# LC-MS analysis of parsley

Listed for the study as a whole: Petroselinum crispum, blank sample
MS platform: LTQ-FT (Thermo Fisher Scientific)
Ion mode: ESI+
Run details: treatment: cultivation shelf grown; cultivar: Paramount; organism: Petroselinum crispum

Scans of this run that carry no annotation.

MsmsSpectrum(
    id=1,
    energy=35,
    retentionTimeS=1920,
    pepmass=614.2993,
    mz=np.array([271.2563, 426.4512, 458.3147, 481.5148, 516.2158, 524.6721, 548.1169, 565.7743, 596.3134, 597.1889]),
    intensity=np.array([33, 25, 24, 89, 24, 46, 35, 47, 100, 21])
)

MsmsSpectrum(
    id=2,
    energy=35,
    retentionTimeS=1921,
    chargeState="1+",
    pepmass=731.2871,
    mz=np.array([385.4647, 484.5087, 524.1062, 571.3204, 626.0974, 666.0474, 696.4437, 714.1541, 715.2521, 716.1797]),
    intensity=np.array([49, 47, 53, 48, 58, 100, 74, 72, 68, 91])
)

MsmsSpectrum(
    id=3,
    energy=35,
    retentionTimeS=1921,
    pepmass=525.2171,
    mz=np.array([327.2237, 345.2174, 349.0684, 363.2305, 393.3690, 471.0514, 481.1192, 489.2715, 506.5889, 507.2676]),
    intensity=np.array([7, 21, 26, 10, 7, 15, 8, 12, 11, 100])
)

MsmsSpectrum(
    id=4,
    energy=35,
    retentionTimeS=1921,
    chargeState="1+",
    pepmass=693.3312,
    mz=np.array([331.2294, 414.1513, 506.2514, 532.1575, 532.9950, 565.1560, 581.5727, 658.1675, 676.4520, 682.7295]),
    intensity=np.array([23, 30, 22, 28, 22, 50, 29, 33, 100, 27])
)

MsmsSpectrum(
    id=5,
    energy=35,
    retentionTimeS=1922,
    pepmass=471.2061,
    mz=np.array([159.0199, 177.0173, 320.9872, 338.9781, 366.7120, 425.1414, 426.9968, 452.3931, 453.3399, 462.5223]),
    intensity=np.array([8, 33, 11, 100, 7, 5, 5, 6, 16, 6])
)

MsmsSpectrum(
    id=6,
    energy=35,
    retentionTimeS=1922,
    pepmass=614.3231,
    mz=np.array([405.9311, 451.9142, 461.7296, 481.7015, 503.7420, 520.9278, 547.5980, 553.8280, 595.7090, 596.4527]),
    intensity=np.array([43, 22, 21, 58, 37, 23, 39, 29, 54, 100])
)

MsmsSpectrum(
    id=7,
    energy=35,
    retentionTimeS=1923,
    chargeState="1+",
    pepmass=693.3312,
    mz=np.array([205.0529, 370.0488, 424.3920, 507.5755, 555.0810, 613.7323, 619.5790, 649.7750, 658.6006, 676.4673]),
    intensity=np.array([29, 34, 41, 79, 28, 100, 76, 32, 30, 97])
)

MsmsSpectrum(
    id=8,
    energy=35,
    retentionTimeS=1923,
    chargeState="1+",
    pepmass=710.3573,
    mz=np.array([301.1988, 385.1998, 549.2427, 568.9567, 582.4433, 587.7789, 597.2170, 671.0416, 675.3732, 693.5534]),
    intensity=np.array([16, 18, 100, 15, 16, 26, 21, 15, 17, 57])
)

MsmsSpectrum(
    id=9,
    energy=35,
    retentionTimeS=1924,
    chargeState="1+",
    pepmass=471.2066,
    mz=np.array([140.9569, 159.1017, 177.0292, 291.2682, 295.0678, 320.1949, 320.9930, 339.1067, 342.3110, 453.3461]),
    intensity=np.array([7, 8, 25, 4, 6, 9, 16, 100, 5, 11])
)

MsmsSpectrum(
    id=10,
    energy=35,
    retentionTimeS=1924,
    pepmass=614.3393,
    mz=np.array([291.1262, 406.1125, 415.2339, 434.1166, 481.4319, 482.3171, 547.5676, 550.5729, 596.2426, 602.1999]),
    intensity=np.array([44, 50, 44, 45, 37, 25, 26, 29, 100, 25])
)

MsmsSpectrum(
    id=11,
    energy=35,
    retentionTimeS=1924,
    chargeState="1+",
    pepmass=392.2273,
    mz=np.array([166.9386, 168.0397, 231.1906, 245.1461, 246.1019, 263.1562, 264.1530, 348.4119, 349.2845, 375.1958]),
    intensity=np.array([27, 20, 28, 81, 100, 11, 18, 14, 33, 29])
)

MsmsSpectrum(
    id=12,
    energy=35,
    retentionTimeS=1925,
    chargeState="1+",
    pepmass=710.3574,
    mz=np.array([309.2903, 310.3055, 499.3062, 512.8114, 535.8658, 549.2055, 577.3372, 579.2518, 664.8469, 693.2659]),
    intensity=np.array([19, 33, 21, 37, 23, 81, 20, 21, 32, 100])
)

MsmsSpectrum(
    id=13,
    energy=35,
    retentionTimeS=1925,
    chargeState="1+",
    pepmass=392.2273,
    mz=np.array([166.9588, 168.0590, 231.1800, 245.1143, 246.1588, 264.1460, 349.2485, 353.7771, 375.3011, 384.3112]),
    intensity=np.array([29, 31, 50, 53, 100, 16, 48, 10, 35, 12])
)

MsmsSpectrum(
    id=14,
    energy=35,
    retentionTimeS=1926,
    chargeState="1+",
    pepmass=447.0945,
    mz=np.array([260.2242, 400.2450, 401.1778, 428.2336, 429.1832]),
    intensity=np.array([1, 6, 100, 2, 3])
)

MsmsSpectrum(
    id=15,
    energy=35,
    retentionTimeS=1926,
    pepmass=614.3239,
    mz=np.array([206.1318, 288.1055, 406.0220, 415.4846, 503.1446, 507.7670, 547.4525, 585.2973, 586.2428, 596.2438]),
    intensity=np.array([27, 24, 45, 30, 24, 29, 62, 50, 27, 100])
)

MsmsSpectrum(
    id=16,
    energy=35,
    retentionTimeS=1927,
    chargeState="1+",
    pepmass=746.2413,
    mz=np.array([276.1316, 378.1501, 382.0365, 399.4551, 400.1586, 460.1423, 562.1199, 584.0331, 701.7934, 703.7064]),
    intensity=np.array([23, 52, 25, 11, 49, 29, 100, 45, 20, 12])
)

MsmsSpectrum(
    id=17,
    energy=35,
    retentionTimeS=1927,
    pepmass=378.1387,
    mz=np.array([158.0890, 230.2492, 231.1344, 248.1658, 249.2955, 332.2605, 333.3122, 334.3300, 359.3038, 360.2513]),
    intensity=np.array([4, 54, 45, 34, 6, 6, 100, 50, 19, 11])
)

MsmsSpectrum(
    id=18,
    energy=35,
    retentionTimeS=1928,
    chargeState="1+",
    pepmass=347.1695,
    mz=np.array([136.0434, 139.1285, 185.1574, 186.0591, 287.3110, 288.0279, 312.0998, 329.3313, 330.1641, 338.8976]),
    intensity=np.array([13, 13, 26, 18, 12, 32, 28, 56, 100, 14])
)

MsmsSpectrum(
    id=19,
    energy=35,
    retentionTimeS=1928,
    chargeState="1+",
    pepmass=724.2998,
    mz=np.array([361.3587, 438.0510, 529.5877, 562.1325, 574.3755, 662.3937, 682.3461, 688.2664, 706.3474, 711.7670]),
    intensity=np.array([30, 21, 22, 31, 33, 100, 24, 24, 59, 32])
)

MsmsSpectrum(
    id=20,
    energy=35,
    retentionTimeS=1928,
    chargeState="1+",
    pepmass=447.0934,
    mz=np.array([383.0654, 401.0408, 428.1539, 429.1455]),
    intensity=np.array([1, 100, 2, 2])
)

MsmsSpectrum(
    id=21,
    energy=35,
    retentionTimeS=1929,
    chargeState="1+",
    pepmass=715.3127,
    mz=np.array([301.2750, 349.2503, 353.2281, 369.3238, 370.2827, 371.2937, 533.0816, 554.8956, 698.6364, 699.4550]),
    intensity=np.array([51, 13, 27, 87, 62, 100, 49, 33, 34, 25])
)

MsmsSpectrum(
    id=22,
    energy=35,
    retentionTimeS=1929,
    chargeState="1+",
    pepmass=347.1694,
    mz=np.array([139.0691, 156.8789, 185.0869, 186.0645, 288.0240, 302.2077, 312.2048, 329.1218, 330.1533, 338.8383]),
    intensity=np.array([17, 17, 26, 33, 30, 20, 34, 20, 100, 20])
)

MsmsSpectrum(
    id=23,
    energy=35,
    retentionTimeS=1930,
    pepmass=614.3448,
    mz=np.array([287.1504, 288.0413, 289.1586, 290.2264, 498.5622, 524.6059, 567.4484, 578.4044, 595.6946, 596.3948]),
    intensity=np.array([31, 50, 33, 34, 69, 30, 31, 29, 34, 100])
)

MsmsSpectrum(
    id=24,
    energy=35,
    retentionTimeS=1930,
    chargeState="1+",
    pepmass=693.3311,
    mz=np.array([255.2021, 437.1713, 454.4499, 518.4083, 533.5118, 587.3539, 620.6873, 677.1801, 683.2202, 686.2073]),
    intensity=np.array([24, 40, 26, 37, 24, 39, 27, 100, 31, 34])
)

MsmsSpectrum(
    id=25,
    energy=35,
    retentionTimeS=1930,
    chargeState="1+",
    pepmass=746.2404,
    mz=np.array([379.1127, 383.3582, 398.2852, 400.1517, 401.0920, 563.1490, 585.1013, 711.2982, 729.3550, 731.3670]),
    intensity=np.array([17, 57, 16, 39, 100, 26, 21, 16, 22, 15])
)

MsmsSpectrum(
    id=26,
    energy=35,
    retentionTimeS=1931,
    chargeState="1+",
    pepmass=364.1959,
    mz=np.array([121.0239, 139.0493, 149.1235, 167.1055, 184.9883, 287.1298, 311.1590, 329.1403, 346.3280, 347.1510]),
    intensity=np.array([16, 23, 5, 100, 77, 4, 5, 5, 3, 13])
)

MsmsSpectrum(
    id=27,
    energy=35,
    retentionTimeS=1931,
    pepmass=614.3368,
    mz=np.array([284.1678, 288.0782, 290.2043, 481.9726, 561.7687, 565.1860, 568.3217, 595.4187, 596.3209, 598.2120]),
    intensity=np.array([31, 60, 46, 37, 59, 35, 30, 37, 100, 37])
)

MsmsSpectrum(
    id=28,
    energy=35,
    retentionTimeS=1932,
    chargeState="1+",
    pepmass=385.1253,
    mz=np.array([121.0456, 212.9607, 229.0591, 231.0798, 333.0807, 350.3066, 351.0724, 367.1779, 368.0881, 368.9656]),
    intensity=np.array([21, 29, 12, 65, 55, 21, 100, 7, 13, 17])
)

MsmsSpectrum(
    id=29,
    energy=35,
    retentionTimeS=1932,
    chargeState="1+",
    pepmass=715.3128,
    mz=np.array([257.1693, 353.1899, 370.3354, 371.2318, 532.8582, 554.9274, 574.3250, 639.4075, 699.3602, 703.8936]),
    intensity=np.array([18, 31, 100, 79, 29, 26, 32, 28, 42, 26])
)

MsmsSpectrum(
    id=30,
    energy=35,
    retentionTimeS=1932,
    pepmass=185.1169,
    mz=np.array([87.0565, 97.0120, 99.0864, 111.0694, 121.0892, 125.0654, 139.0310, 149.0414, 157.0217, 166.9841]),
    intensity=np.array([5, 7, 3, 11, 7, 14, 100, 6, 12, 42])
)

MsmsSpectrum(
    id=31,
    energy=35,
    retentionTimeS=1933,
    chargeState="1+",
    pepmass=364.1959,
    mz=np.array([121.0289, 139.0539, 149.0853, 167.0309, 185.0700, 287.1252, 311.1335, 329.1530, 346.3169, 347.0731]),
    intensity=np.array([15, 21, 4, 100, 73, 4, 8, 4, 4, 13])
)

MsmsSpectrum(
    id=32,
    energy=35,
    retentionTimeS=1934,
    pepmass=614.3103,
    mz=np.array([288.1628, 289.1377, 355.3504, 402.4725, 471.9338, 498.5599, 499.4946, 537.9033, 538.7841, 596.2788]),
    intensity=np.array([79, 35, 19, 19, 19, 67, 20, 100, 20, 75])
)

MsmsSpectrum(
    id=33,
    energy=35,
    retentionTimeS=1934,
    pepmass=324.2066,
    mz=np.array([212.1364, 268.1524, 307.2681]),
    intensity=np.array([3, 100, 1])
)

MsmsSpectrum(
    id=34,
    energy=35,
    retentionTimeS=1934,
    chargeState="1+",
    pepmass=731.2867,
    mz=np.array([386.8233, 404.7969, 474.5723, 571.0115, 583.4153, 611.7747, 654.7502, 667.4210, 714.3918, 715.3988]),
    intensity=np.array([42, 69, 48, 75, 40, 72, 75, 61, 58, 100])
)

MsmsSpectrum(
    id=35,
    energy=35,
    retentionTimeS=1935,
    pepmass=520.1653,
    mz=np.array([147.0724, 165.0386, 308.9889, 320.7996, 323.2112, 338.9158, 351.1724, 484.8148, 501.8087, 502.7546]),
    intensity=np.array([23, 21, 80, 100, 42, 85, 21, 39, 20, 38])
)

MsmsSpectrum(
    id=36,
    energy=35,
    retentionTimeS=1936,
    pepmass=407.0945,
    mz=np.array([199.0849, 244.2930, 245.0937, 321.1983, 360.8592, 363.1288, 370.0992, 388.2312, 389.1904]),
    intensity=np.array([1, 2, 2, 2, 5, 100, 1, 7, 8])
)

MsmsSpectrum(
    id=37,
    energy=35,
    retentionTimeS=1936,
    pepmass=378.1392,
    mz=np.array([230.0794, 231.1966, 248.2462, 273.0837, 331.3466, 332.2251, 333.2477, 334.2565, 359.2609, 360.1947]),
    intensity=np.array([51, 49, 16, 16, 12, 19, 100, 68, 33, 50])
)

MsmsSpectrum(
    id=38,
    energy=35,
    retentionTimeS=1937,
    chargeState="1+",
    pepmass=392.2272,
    mz=np.array([121.0966, 139.1181, 149.0142, 167.0689, 185.1178, 245.1068, 347.2807, 348.2654, 374.2388, 383.1568]),
    intensity=np.array([14, 18, 27, 100, 8, 21, 15, 51, 18, 10])
)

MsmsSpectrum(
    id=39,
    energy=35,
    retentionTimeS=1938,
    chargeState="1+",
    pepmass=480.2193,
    mz=np.array([230.2064, 248.1700, 333.1248, 377.2783, 395.1234, 462.0773]),
    intensity=np.array([1, 11, 5, 55, 100, 2])
)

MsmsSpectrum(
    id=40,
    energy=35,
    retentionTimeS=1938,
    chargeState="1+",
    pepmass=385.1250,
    mz=np.array([178.0696, 187.1220, 205.1391, 223.0737, 259.0719, 327.7046, 339.3470, 340.9703, 367.2780, 368.1188]),
    intensity=np.array([23, 14, 56, 84, 16, 11, 9, 53, 100, 14])
)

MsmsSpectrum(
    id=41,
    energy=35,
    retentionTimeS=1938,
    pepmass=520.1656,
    mz=np.array([147.0300, 162.9114, 165.0768, 308.9051, 320.2107, 321.0405, 323.1113, 338.9448, 484.8573, 502.2806]),
    intensity=np.array([19, 18, 23, 53, 32, 100, 29, 62, 55, 35])
)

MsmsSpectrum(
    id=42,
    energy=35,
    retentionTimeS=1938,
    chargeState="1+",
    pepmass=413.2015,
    mz=np.array([250.3061, 251.1347, 267.1546, 281.1522, 291.0371, 309.0459, 377.1972, 385.0874, 394.7041, 395.3437]),
    intensity=np.array([18, 46, 42, 100, 7, 12, 9, 9, 12, 40])
)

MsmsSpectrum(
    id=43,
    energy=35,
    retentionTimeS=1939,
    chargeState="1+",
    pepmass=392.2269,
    mz=np.array([120.9322, 139.1114, 149.0471, 167.0276, 185.0493, 245.1573, 279.1115, 347.1276, 348.2384, 374.3164]),
    intensity=np.array([11, 17, 50, 100, 13, 45, 9, 78, 54, 24])
)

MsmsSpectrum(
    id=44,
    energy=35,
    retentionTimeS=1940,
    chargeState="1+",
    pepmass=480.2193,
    mz=np.array([230.2112, 248.2279, 333.2482, 377.2844, 395.1018, 462.0886]),
    intensity=np.array([1, 10, 4, 55, 100, 2])
)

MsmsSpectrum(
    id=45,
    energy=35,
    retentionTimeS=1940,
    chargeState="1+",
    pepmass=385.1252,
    mz=np.array([178.1414, 186.9423, 205.0457, 223.1400, 336.9894, 339.2127, 341.1932, 367.1433, 368.2209, 376.0051]),
    intensity=np.array([16, 12, 43, 38, 24, 9, 18, 100, 22, 10])
)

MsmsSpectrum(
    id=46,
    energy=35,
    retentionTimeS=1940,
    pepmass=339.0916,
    mz=np.array([141.1157, 158.9696, 176.9810, 231.1528, 279.1284, 293.0492, 296.2422, 303.2600, 307.3322, 321.1461]),
    intensity=np.array([2, 3, 10, 2, 2, 2, 1, 9, 1, 100])
)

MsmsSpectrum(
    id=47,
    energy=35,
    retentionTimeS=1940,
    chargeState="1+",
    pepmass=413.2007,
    mz=np.array([162.0648, 251.1813, 267.1274, 268.2277, 281.1063, 301.2210, 309.1590, 394.4455, 395.2573, 404.0765]),
    intensity=np.array([2, 12, 8, 2, 100, 2, 4, 2, 8, 2])
)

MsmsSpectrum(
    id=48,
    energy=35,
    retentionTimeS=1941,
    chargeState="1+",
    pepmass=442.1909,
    mz=np.array([144.9838, 162.8813, 213.1373, 303.1183, 321.0628, 338.1564, 338.9010, 374.1196, 423.3179, 424.1587]),
    intensity=np.array([2, 5, 3, 2, 42, 14, 100, 5, 4, 5])
)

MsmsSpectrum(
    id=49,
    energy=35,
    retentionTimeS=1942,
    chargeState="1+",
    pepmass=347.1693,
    mz=np.array([109.1356, 139.0789, 157.0122, 167.1343, 185.1105, 191.0887, 287.1493, 301.1672, 311.0966, 329.0396]),
    intensity=np.array([5, 22, 7, 17, 47, 6, 22, 7, 22, 100])
)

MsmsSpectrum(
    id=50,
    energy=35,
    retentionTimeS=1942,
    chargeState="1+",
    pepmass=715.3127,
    mz=np.array([354.3455, 369.3430, 468.4506, 553.3943, 569.3575, 583.1464, 615.5355, 646.6679, 683.3315, 697.5126]),
    intensity=np.array([67, 100, 61, 34, 45, 53, 78, 38, 35, 71])
)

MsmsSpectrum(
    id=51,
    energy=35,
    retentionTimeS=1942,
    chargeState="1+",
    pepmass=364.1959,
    mz=np.array([132.9938, 169.1682, 187.0060, 204.1660, 285.1703, 312.7632, 347.3009, 348.2729, 349.0370, 356.7491]),
    intensity=np.array([90, 14, 25, 15, 17, 18, 57, 89, 100, 23])
)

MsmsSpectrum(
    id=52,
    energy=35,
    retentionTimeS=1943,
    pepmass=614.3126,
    mz=np.array([213.2576, 287.2079, 288.2357, 289.2347, 415.4047, 452.2849, 498.3591, 537.9149, 578.0323, 596.1608]),
    intensity=np.array([41, 66, 76, 96, 41, 63, 45, 66, 51, 100])
)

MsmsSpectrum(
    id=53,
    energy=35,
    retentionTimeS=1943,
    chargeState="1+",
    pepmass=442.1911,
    mz=np.array([163.0033, 302.8174, 320.3109, 321.0198, 338.2986, 338.9288, 374.1523, 423.1542, 424.2914, 425.1426]),
    intensity=np.array([5, 2, 14, 42, 18, 100, 4, 5, 4, 2])
)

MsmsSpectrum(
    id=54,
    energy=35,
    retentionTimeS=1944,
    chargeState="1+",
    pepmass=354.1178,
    mz=np.array([146.0752, 174.0297, 192.0443, 294.2547, 319.0441, 335.1545, 336.1542, 337.2330]),
    intensity=np.array([3, 33, 100, 1, 1, 12, 28, 1])
)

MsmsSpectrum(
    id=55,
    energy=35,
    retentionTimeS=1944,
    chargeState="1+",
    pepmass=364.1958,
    mz=np.array([133.0504, 169.0091, 204.0759, 277.1741, 312.9465, 329.1203, 347.2741, 348.3584, 349.0117, 357.0547]),
    intensity=np.array([100, 17, 23, 16, 17, 15, 41, 86, 96, 22])
)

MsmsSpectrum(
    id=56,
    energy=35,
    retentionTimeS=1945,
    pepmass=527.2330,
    mz=np.array([351.0562, 365.1151, 385.9108, 411.1222, 481.0970, 483.1724, 491.3904, 499.1642, 509.2872, 512.1828]),
    intensity=np.array([25, 18, 12, 10, 26, 14, 12, 19, 100, 14])
)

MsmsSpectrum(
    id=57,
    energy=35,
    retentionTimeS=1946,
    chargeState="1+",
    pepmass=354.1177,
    mz=np.array([146.0712, 174.0165, 192.0170, 319.0437, 335.1735, 336.1313, 337.0408]),
    intensity=np.array([2, 33, 100, 1, 13, 27, 1])
)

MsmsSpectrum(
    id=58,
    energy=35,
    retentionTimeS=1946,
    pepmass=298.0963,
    mz=np.array([96.9929, 135.9893, 144.9171, 162.9675, 168.1575, 239.1661, 252.1371, 253.1255, 279.1373, 280.2021]),
    intensity=np.array([2, 100, 3, 7, 1, 2, 1, 2, 3, 3])
)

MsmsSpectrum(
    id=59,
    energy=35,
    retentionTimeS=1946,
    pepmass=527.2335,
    mz=np.array([349.2992, 351.1790, 362.8651, 365.1121, 393.1646, 477.5310, 480.9771, 490.7362, 508.5596, 509.2504]),
    intensity=np.array([16, 15, 21, 35, 9, 15, 36, 11, 37, 100])
)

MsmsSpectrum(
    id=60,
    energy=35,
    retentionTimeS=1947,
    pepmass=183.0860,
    mz=np.array([69.0361, 99.0182, 111.0087, 129.0068, 136.9738, 138.9831, 141.8797, 146.9542, 155.0800, 164.9501]),
    intensity=np.array([3, 2, 3, 11, 3, 2, 25, 57, 3, 100])
)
